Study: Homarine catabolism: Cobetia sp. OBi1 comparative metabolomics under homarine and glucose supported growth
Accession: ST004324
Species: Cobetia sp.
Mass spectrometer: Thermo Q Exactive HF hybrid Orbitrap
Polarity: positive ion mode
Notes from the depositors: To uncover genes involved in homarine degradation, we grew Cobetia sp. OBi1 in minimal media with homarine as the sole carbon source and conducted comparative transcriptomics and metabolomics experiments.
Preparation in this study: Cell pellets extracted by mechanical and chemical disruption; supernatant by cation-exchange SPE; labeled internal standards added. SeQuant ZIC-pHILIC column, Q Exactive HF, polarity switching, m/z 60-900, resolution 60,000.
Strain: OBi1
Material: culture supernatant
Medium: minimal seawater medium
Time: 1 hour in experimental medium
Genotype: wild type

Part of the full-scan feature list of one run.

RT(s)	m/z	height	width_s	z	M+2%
448	125.091	4.9e4	57	-	-
448	115.047	4.3e4	8	-	-
448	136.087	4.0e4	31	-	-
448	227.395	3.6e4	79	-	-
448	211.108	3.0e4	53	-	-
448	119.071	2.4e4	15	-	-
448	186.149	2.2e4	16	-	-
449	153.077	2.9e4	43	-	-
450	147.067	2.5e4	12	-	-
450	317.084	1.8e4	8	-	-
451	446.215	7.9e4	12	1	-
451	114.055	7.3e4	13	-	-
451	167.045	4.2e4	14	-	-
451	148.112	4.0e4	29	-	-
451	428.207	4.0e4	34	-	-
451	230.140	3.3e4	72	-	-
451	411.990	2.5e4	10	-	-
451	449.338	2.4e4	10	-	-
452	186.113	1.2e5	18	-	-
452	105.045	7.7e4	15	-	-
452	251.991	6.3e4	111	-	-
452	500.190	5.5e4	50	-	-
452	162.111	4.4e4	8	-	-
452	178.123	3.9e4	73	-	-
452	521.170	3.3e4	31	-	-
452	150.103	3.2e4	28	-	-
452	123.081	3.1e4	48	-	-
453	132.066	5.1e4	9	-	-
453	126.078	3.8e4	32	-	-
453	244.264	3.0e4	63	-	-
453	217.061	2.4e4	11	-	-
453	198.185	2.0e4	13	-	-
454	141.034	6.4e4	15	-	-
454	515.161	4.0e4	37	-	-
454	113.046	3.6e4	36	-	-
454	273.127	2.8e4	15	-	-
454	400.036	2.7e4	7	-	-
454	247.166	2.6e4	22	-	-
454	154.087	2.6e4	8	-	-
454	61.049	1.9e4	14	-	-
